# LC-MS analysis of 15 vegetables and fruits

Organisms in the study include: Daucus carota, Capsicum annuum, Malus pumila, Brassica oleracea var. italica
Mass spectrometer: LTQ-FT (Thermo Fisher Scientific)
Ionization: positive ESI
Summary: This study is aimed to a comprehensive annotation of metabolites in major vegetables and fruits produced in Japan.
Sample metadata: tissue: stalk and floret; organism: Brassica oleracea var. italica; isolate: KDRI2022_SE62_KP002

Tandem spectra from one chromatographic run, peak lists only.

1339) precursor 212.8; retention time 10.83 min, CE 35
196.0[100] | 194.9[18]

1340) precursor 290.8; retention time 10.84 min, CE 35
206.8[100]

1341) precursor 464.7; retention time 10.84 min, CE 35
380.7[100]

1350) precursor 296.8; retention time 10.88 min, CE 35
212.7[100]

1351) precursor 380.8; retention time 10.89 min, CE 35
296.7[100] | 212.8[13]

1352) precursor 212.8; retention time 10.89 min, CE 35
196.0[100] | 195.0[17]

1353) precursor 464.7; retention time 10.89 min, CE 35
380.7[100]

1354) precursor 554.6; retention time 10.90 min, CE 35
470.6[100] | 370.8[6]

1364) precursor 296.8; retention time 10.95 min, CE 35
212.8[100]

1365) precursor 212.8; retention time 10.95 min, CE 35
196.0[100] | 195.1[29]

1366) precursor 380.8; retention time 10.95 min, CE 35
296.7[100] | 362.1[15] | 212.8[9]

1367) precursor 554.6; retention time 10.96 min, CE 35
470.6[100] | 418.0[5] | 370.9[4]

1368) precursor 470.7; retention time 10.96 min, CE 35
386.7[100]

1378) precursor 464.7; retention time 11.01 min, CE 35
380.7[100]

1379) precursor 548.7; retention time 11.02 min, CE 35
464.6[100] | 380.7[21]

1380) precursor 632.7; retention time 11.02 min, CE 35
548.4[100] | 464.6[30] | 380.8[9] | 440.1[8]

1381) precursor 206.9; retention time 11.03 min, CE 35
122.7[100]

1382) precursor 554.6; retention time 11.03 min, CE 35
470.6[100] | 418.0[28] | 535.9[25] | 507.8[4]

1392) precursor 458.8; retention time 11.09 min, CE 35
290.7[100] | 374.6[32] | 206.9[14] | 398.8[5]

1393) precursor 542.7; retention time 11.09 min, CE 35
458.5[100] | 290.8[11] | 482.7[6] | 374.8[5]

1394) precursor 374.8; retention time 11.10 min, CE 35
290.7[100] | 314.9[38] | 356.8[12] | 212.9[9] | 223.0[7]

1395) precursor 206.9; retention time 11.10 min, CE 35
122.7[100]

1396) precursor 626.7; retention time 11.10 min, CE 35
541.8[100] | 542.8[55] | 458.3[15] | 520.4[14] | 442.1[10] | 540.0[10] | 456.0[5] | 374.5[5] | 375.1[5] | 432.0[5]

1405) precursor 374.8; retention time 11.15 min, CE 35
290.7[100] | 314.9[45] | 212.8[15] | 356.9[10] | 254.9[6] | 266.9[4]

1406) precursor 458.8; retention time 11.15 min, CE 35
290.7[100] | 374.8[37] | 398.7[14] | 206.8[13] | 348.0[9] | 374.1[5]

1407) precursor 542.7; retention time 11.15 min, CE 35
458.5[100] | 290.8[12] | 482.6[7] | 374.8[7]

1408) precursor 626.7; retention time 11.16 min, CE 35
541.8[100] | 542.7[62] | 539.8[32] | 458.3[9] | 460.8[6]

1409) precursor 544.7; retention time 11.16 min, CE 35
460.6[100] | 460.0[35] | 458.6[25] | 292.9[8] | 290.7[7] | 376.7[7] | 484.7[5]

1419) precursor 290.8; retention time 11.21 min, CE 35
206.8[100]

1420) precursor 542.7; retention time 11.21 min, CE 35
458.5[100] | 290.8[11] | 374.8[7]

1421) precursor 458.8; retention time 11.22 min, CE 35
290.7[100] | 374.6[32] | 206.9[15] | 398.7[6]

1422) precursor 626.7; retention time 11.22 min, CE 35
542.5[100] | 541.7[100] | 626.7[34] | 539.6[27] | 566.5[24] | 540.6[18] | 430.8[14] | 609.9[11] | 584.3[10] | 447.8[9] | 532.5[9] | 212.8[9] | 585.4[9] | 603.3[7]

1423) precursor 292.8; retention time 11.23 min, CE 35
208.8[100] | 206.8[34]

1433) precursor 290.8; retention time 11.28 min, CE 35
206.8[100]

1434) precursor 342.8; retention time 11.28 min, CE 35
324.1[100] | 296.1[5]

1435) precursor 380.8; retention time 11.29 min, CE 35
296.7[100] | 334.7[40] | 362.1[34] | 212.8[16] | 363.0[5]

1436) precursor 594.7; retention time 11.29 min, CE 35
415.1[100] | 510.7[79] | 508.6[15] | 576.0[10] | 548.6[9] | 552.7[9] | 571.6[9] | 458.3[4]

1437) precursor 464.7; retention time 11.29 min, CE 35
418.6[100] | 380.7[17]

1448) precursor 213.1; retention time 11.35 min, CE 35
195.9[100] | 195.1[22]

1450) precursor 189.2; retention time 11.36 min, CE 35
130.0[100] | 59.8[19] | 84.0[7]

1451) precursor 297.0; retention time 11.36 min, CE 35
212.8[100]

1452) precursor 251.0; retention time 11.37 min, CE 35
190.9[100] | 209.0[56] | 118.8[28] | 234.0[8] | 232.9[6]

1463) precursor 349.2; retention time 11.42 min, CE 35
175.0[100]

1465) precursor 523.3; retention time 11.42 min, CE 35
349.0[100] | 175.0[23]

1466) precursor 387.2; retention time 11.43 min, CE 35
213.0[100] | 196.0[10]

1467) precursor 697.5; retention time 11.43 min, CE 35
522.9[100] | 349.0[12]

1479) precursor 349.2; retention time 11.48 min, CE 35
175.0[100]

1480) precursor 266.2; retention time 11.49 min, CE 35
104.0[100] | 126.9[27] | 98.9[27] | 170.9[17] | 84.9[15] | 96.8[14] | 100.8[11] | 152.9[11] | 189.0[10] | 128.9[9] | 141.0[9] | 80.9[8] | 110.9[8] | 86.9[7]

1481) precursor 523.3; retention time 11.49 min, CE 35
349.0[100] | 175.0[21]

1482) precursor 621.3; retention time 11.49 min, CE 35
446.8[100] | 602.9[55] | 471.3[30] | 523.0[26] | 486.8[19] | 378.1[17] | 492.6[15] | 362.2[13] | 348.8[12] | 485.8[12] | 409.2[12] | 451.9[11] | 604.3[11] | 449.0[10]

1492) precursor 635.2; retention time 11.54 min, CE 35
279.2[100] | 617.1[99] | 471.0[26] | 467.1[17] | 309.2[14] | 373.0[7] | 430.4[7] | 484.8[6] | 599.5[6] | 448.7[6] | 570.4[6] | 260.9[5] | 272.9[4]

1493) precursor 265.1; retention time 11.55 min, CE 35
132.9[100] | 122.0[30] | 143.9[16]

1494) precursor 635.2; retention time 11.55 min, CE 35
415.2[100] | 635.4[48] | 416.3[48] | 465.9[35] | 619.5[31] | 280.1[19] | 459.9[17] | 374.3[15]

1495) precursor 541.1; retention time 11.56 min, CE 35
395.0[100] | 219.0[8]

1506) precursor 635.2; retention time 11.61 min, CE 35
279.2[100] | 617.1[79] | 488.7[37] | 471.1[23] | 261.0[16] | 309.1[16] | 308.4[15] | 330.9[13] | 320.5[10] | 287.0[9] | 272.9[9] | 278.6[8] | 435.1[7] | 570.4[7]

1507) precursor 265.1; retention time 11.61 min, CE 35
132.9[100] | 121.9[27] | 143.9[15]

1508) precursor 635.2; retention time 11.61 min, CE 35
490.1[100] | 591.8[60] | 301.1[41] | 420.7[37] | 466.8[24] | 270.5[23] | 273.0[23] | 309.4[22] | 503.9[21] | 459.5[18] | 617.9[16] | 380.5[15]

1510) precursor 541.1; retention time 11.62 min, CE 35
395.1[100] | 219.0[6]

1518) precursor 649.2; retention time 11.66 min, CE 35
515.3[100] | 631.2[95] | 325.1[81] | 307.1[63] | 520.3[58] | 528.1[57] | 519.5[53] | 351.3[49] | 502.1[48] | 517.7[37] | 332.2[35] | 549.2[33] | 444.1[30] | 475.1[29]

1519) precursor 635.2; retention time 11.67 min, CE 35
278.8[100] | 617.0[98] | 308.7[19] | 488.9[17] | 519.0[13] | 598.4[12] | 618.0[11] | 212.1[11] | 323.2[10] | 291.1[9] | 454.9[9] | 445.2[8] | 484.9[7] | 245.0[6]

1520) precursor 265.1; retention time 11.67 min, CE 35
121.9[100] | 144.0[52] | 156.0[9] | 133.0[8]

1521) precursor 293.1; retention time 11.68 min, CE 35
146.9[100] | 129.9[6] | 275.1[5]

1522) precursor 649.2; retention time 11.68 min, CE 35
360.3[100] | 552.2[75] | 521.2[63] | 551.2[59] | 434.4[58] | 487.5[35] | 456.4[17]

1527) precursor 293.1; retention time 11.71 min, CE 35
146.9[100] | 130.0[6]

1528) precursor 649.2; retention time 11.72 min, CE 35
325.2[100] | 307.0[67] | 541.7[54] | 632.4[54] | 367.0[51] | 393.6[46] | 560.5[45] | 381.0[37] | 487.3[30] | 519.0[26] | 631.6[25] | 465.8[23] | 405.0[19] | 630.4[12]

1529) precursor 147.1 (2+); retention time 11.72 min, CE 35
129.9[100]

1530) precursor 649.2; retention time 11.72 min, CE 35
333.6[100] | 632.1[83] | 575.5[43]

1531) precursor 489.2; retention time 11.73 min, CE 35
146.9[100] | 471.3[26] | 391.3[18] | 453.1[17] | 269.0[17] | 184.0[15] | 376.8[14] | 361.4[14] | 315.1[13] | 415.8[13] | 343.2[13] | 406.6[9] | 489.4[9] | 419.2[8]

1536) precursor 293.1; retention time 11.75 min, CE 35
146.9[100] | 129.9[5]

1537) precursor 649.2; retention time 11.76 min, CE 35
633.2[100] | 502.2[70] | 551.0[45] | 305.0[43] | 548.2[35] | 447.1[29] | 515.3[25] | 353.0[15]

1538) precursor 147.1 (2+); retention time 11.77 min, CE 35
129.9[100]

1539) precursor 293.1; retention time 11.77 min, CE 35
146.9[100] | 148.0[93] | 276.0[39] | 232.1[17] | 130.0[6] | 132.0[5]

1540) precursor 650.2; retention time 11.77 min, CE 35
550.3[100] | 518.0[37] | 504.1[31] | 520.2[25]

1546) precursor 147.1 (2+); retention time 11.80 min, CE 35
129.9[100]

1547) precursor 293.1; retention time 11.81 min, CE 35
148.0[100] | 147.0[96] | 232.1[64] | 276.0[22] | 130.1[7] | 189.0[5]

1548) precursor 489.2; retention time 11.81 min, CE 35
147.0[100] | 472.3[17] | 471.3[15] | 306.2[10] | 445.6[10] | 185.1[10] | 222.0[9] | 303.4[9] | 181.2[9] | 429.4[8] | 225.8[8] | 438.3[7] | 403.8[6] | 257.0[6]

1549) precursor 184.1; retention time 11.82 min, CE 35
85.9[100] | 124.8[28] | 59.9[14] | 165.9[4]

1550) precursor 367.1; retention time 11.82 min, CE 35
103.9[100] | 184.0[89] | 198.0[27] | 308.2[4]

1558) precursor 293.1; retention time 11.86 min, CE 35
232.1[100] | 146.9[35] | 147.9[32] | 276.0[5]

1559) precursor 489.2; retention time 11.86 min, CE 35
471.3[100] | 343.1[93] | 147.0[85] | 287.2[83] | 288.2[74] | 305.2[53] | 222.2[45] | 307.0[45] | 472.1[36] | 454.4[36] | 325.1[36] | 360.3[30] | 313.1[26] | 184.0[25]

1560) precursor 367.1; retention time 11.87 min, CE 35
103.9[100] | 184.0[89] | 198.0[30]

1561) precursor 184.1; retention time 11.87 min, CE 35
85.9[100] | 124.8[27] | 59.8[14]

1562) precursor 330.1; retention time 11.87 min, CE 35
184.0[100] | 312.0[85] | 214.0[4] | 197.9[4]

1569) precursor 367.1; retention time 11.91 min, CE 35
103.9[100] | 184.0[76] | 198.1[27] | 348.9[5]

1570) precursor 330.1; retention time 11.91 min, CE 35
184.0[100] | 312.0[64] | 178.0[5]

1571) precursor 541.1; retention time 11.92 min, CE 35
395.1[100] | 219.0[6]

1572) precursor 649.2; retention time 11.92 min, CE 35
632.9[100] | 515.4[73] | 472.4[71] | 505.1[62] | 553.1[61] | 386.3[45] | 340.2[41] | 561.1[37] | 346.2[37] | 489.2[32] | 521.3[32] | 633.6[25] | 405.1[21] | 579.0[18]

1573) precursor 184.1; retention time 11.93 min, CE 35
85.8[100] | 124.8[27] | 59.8[13]

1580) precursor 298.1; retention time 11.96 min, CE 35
136.0[100] | 146.9[99] | 104.0[50] | 239.0[33] | 279.9[8] | 163.0[6] | 130.0[5]

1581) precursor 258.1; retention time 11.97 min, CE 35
104.0[100]

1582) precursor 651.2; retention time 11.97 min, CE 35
504.9[100] | 632.9[66] | 590.3[45] | 522.2[37] | 309.2[37] | 553.4[28] | 586.2[25] | 562.6[24] | 574.4[23] | 319.4[17] | 532.4[16] | 501.2[14] | 407.1[13] | 225.1[8]
